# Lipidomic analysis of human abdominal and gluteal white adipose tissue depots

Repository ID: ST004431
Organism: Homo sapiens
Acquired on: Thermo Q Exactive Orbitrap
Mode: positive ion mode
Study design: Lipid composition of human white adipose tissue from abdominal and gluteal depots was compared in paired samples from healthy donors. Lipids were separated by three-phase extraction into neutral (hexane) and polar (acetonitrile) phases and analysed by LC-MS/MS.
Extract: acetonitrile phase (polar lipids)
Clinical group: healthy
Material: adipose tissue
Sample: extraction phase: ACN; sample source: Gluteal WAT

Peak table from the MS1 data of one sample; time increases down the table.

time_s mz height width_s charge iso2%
589 770.5099 1.5e6 14 1 15
589 779.5431 1.0e6 14 2 -
589 726.0588 9.4e5 8 - -
589 740.0460 9.3e5 14 1 -
589 737.6408 9.1e5 14 - -
589 742.5333 7.7e5 14 - -
589 729.5678 7.1e5 22 - -
589 805.0523 6.2e5 14 - -
591 722.5125 4.7e6 13 1 13
591 793.5455 2.1e6 14 1 -
591 834.6008 1.3e6 24 1 18
591 744.4942 8.2e5 13 1 -
594 768.5875 1.1e6 24 - -
596 816.5914 1.6e6 13 1 -
596 751.5730 7.8e5 16 1 -
596 558.4869 6.2e5 11 1 -
599 784.5840 1.0e8 19 1 13
599 806.5662 1.5e7 19 1 -
599 790.5745 6.4e6 13 1 -
599 729.5920 5.4e6 16 1 10
599 874.5546 1.7e6 13 1 15
599 728.5621 1.2e6 19 - -
599 812.5557 9.4e5 16 1 -
599 754.5745 7.3e5 19 1 -
599 536.5041 7.3e5 11 - -
602 848.5389 7.9e6 16 1 12
602 793.5577 2.0e6 11 2 -
602 865.5293 1.9e6 16 1 13
602 758.4788 1.3e6 16 1 -
602 753.0551 9.6e5 13 2 -
602 792.5504 7.3e5 30 2 -
602 768.0464 6.7e5 16 - -
602 758.4588 6.7e5 14 1 -
605 758.5709 5.0e8 16 1 12
605 780.5513 7.3e7 14 1 -
605 781.0528 5.5e6 14 1 12
605 796.5247 4.4e6 14 1 20
605 814.5591 4.1e6 13 - -
605 766.5377 3.1e6 16 1 -
605 769.5603 2.3e6 14 2 -
605 916.5275 1.1e6 16 1 17
605 838.5095 8.2e5 16 1 57
605 836.5428 7.3e5 13 1 -
607 740.5246 8.6e6 11 1 -
607 690.5080 1.1e6 11 1 -
607 758.6286 9.8e5 27 1 -
607 762.5051 9.1e5 11 1 -
607 698.5118 7.2e5 13 1 -
610 717.5916 1.5e6 19 1 11
613 818.6053 1.4e6 30 1 -
618 810.5999 4.9e6 22 1 13
618 742.5401 3.4e6 27 1 -
618 774.5440 1.6e6 14 1 -
621 716.5246 5.3e6 14 1 11
621 748.5295 4.8e6 14 1 -
621 738.5063 7.3e5 14 1 -
621 770.5112 6.6e5 14 - -
623 753.6151 1.6e8 16 1 11
623 792.5906 2.6e7 16 1 -
623 775.5958 2.1e7 14 1 11
623 814.5724 4.0e6 16 1 -
623 843.5836 2.4e6 14 1 15
623 776.0986 7.2e5 11 - -
623 509.5050 6.5e5 16 1 -
623 860.5718 6.0e5 14 1 -
626 766.5753 8.7e7 16 1 -
626 788.5570 1.4e7 16 1 -
626 752.6090 9.5e6 16 - -
626 705.5919 8.6e6 16 1 10
626 727.5734 1.4e6 16 1 -
626 856.5437 9.3e5 16 1 -
629 716.5602 1.8e7 19 1 -
629 746.5713 1.0e7 16 1 11
629 772.5850 7.2e6 35 1 30
629 690.5446 5.2e6 16 1 -
629 738.5426 2.5e6 19 1 -
629 840.5753 1.2e6 13 1 25
629 768.5534 1.0e6 16 - -
629 712.5268 8.8e5 16 1 -
629 794.5684 8.2e5 32 - -
632 720.5552 5.1e6 16 1 10
632 796.5846 2.2e6 16 1 -
632 490.4265 1.6e6 19 1 -
634 717.5923 2.5e6 16 1 -
637 794.6057 1.6e7 19 1 13
637 816.5884 2.3e6 19 1 -
637 767.5430 8.6e5 11 - -
640 774.2535 1.1e6 14 1 57
640 798.5990 8.0e5 43 1 12
640 820.6218 7.7e5 19 1 -
642 742.5757 1.6e8 16 1 -
642 768.5902 5.6e7 16 1 -
642 764.5562 2.3e7 13 1 -
642 750.5438 2.2e7 13 1 13
642 772.5267 2.6e6 13 1 15
642 832.5444 1.1e6 13 1 -
642 711.5678 9.6e5 11 1 -
642 794.5096 9.2e5 16 1 -
645 724.5287 5.5e7 14 1 -
645 746.5104 6.6e6 14 1 -
645 718.5739 4.7e6 22 1 8
645 572.4891 2.3e6 14 1 8
645 768.4949 2.1e6 14 1 -
645 577.4446 1.6e6 19 1 -
645 692.5591 1.3e6 16 1 14
645 727.5381 1.1e6 11 - -
645 663.3961 1.1e6 11 - -
645 776.5587 1.1e6 16 1 -
645 742.6304 6.1e5 19 - -
648 663.4549 1.6e8 14 1 11
648 680.4811 1.1e8 14 1 11
648 708.5124 5.1e7 13 1 13
648 685.4362 4.3e7 16 1 11
648 790.5613 2.3e7 16 1 -
648 701.4104 1.3e7 13 1 13
648 694.4966 4.7e6 16 1 14
648 723.5112 4.4e6 11 - -
648 812.5418 3.6e6 16 1 10
648 726.4634 2.1e6 13 1 13
648 736.5443 1.1e6 16 1 -
648 834.5236 1.0e6 13 1 31
648 722.5301 8.8e5 13 - -
650 610.1851 6.1e6 16 1 42
650 834.6012 4.4e6 14 1 -
650 780.5903 2.8e6 19 1 -
650 674.5128 1.8e6 13 1 -
653 770.6050 2.6e7 19 1 10
661 744.5904 3.6e7 16 1 11
661 726.5440 9.9e6 13 1 11
661 748.5259 1.4e6 13 1 -
664 700.5285 3.1e7 11 1 11
664 722.5103 4.7e6 11 - -
664 744.4962 1.6e6 13 1 -
664 778.5718 8.7e5 18 1 -
666 756.5912 5.1e6 16 1 -
669 850.5547 7.4e6 16 1 12
669 738.5443 2.9e6 16 1 -
669 730.5750 1.6e6 18 1 -
669 792.5541 1.5e6 11 1 -
669 795.5732 1.3e6 16 2 -
672 760.5864 3.5e8 16 1 12
672 782.5672 5.5e7 16 1 -
672 783.0688 3.7e6 13 1 14
672 798.5407 3.1e6 16 1 15
672 867.5453 1.4e6 18 1 15
672 771.5747 1.3e6 13 2 -
672 918.5418 9.2e5 18 1 -
672 797.6245 8.6e5 18 1 -
672 840.5261 7.2e5 18 1 53
674 810.6009 7.6e7 16 1 16
674 734.5710 5.0e7 16 1 11
674 832.5829 1.0e7 13 1 -
674 836.6160 2.6e6 29 1 -
674 807.5751 1.6e6 13 2 -
674 900.5716 1.1e6 16 1 20
674 704.5575 9.5e5 16 1 -
674 824.5377 8.4e5 10 1 -
674 770.0611 7.3e5 13 - -
674 848.5589 6.0e5 13 1 -
677 537.3956 9.7e6 13 1 4
677 756.5533 6.2e6 18 1 -
677 532.4404 6.0e6 16 1 3
677 515.4135 2.2e6 16 - -
677 560.4717 1.7e6 13 1 -
677 752.5594 1.6e6 18 1 -
677 553.3699 1.6e6 13 1 12
677 772.5226 6.4e5 16 - -
680 538.5202 1.3e6 13 1 -
682 731.6078 1.5e7 19 1 11
682 560.5023 1.1e6 13 1 -
685 744.5553 4.4e6 13 1 -
685 753.5890 1.7e6 16 1 12
685 746.5690 1.6e6 19 1 -
685 766.5362 6.1e5 13 1 -
688 757.6239 4.2e6 16 1 14
688 714.5452 1.4e6 16 1 -
688 779.6062 7.3e5 16 - -
690 718.5399 7.4e6 16 1 12
690 738.5444 1.9e6 13 - -
690 809.0843 1.4e6 13 1 -
690 740.5218 1.1e6 16 1 -
690 786.6630 6.2e5 19 1 -
693 786.6021 1.7e8 16 1 13
693 808.5832 3.0e7 16 1 -
693 768.5560 2.4e7 13 1 14
693 790.5358 3.4e6 13 1 12
693 876.5708 3.3e6 16 1 13
693 824.5585 1.5e6 13 1 22
693 812.5178 1.2e6 13 1 -
693 893.5628 8.4e5 13 1 -
693 796.5808 8.3e5 16 1 -
696 748.5866 2.9e6 21 1 11
696 775.6051 2.0e6 43 1 -
704 752.5603 2.6e6 13 1 11
704 436.3433 1.2e6 353 - -
706 714.5449 9.7e5 13 - -
706 848.2724 8.0e5 11 1 69
709 744.5569 1.2e7 13 1 -
709 776.5596 2.3e6 13 1 -
709 766.5368 1.9e6 13 1 -
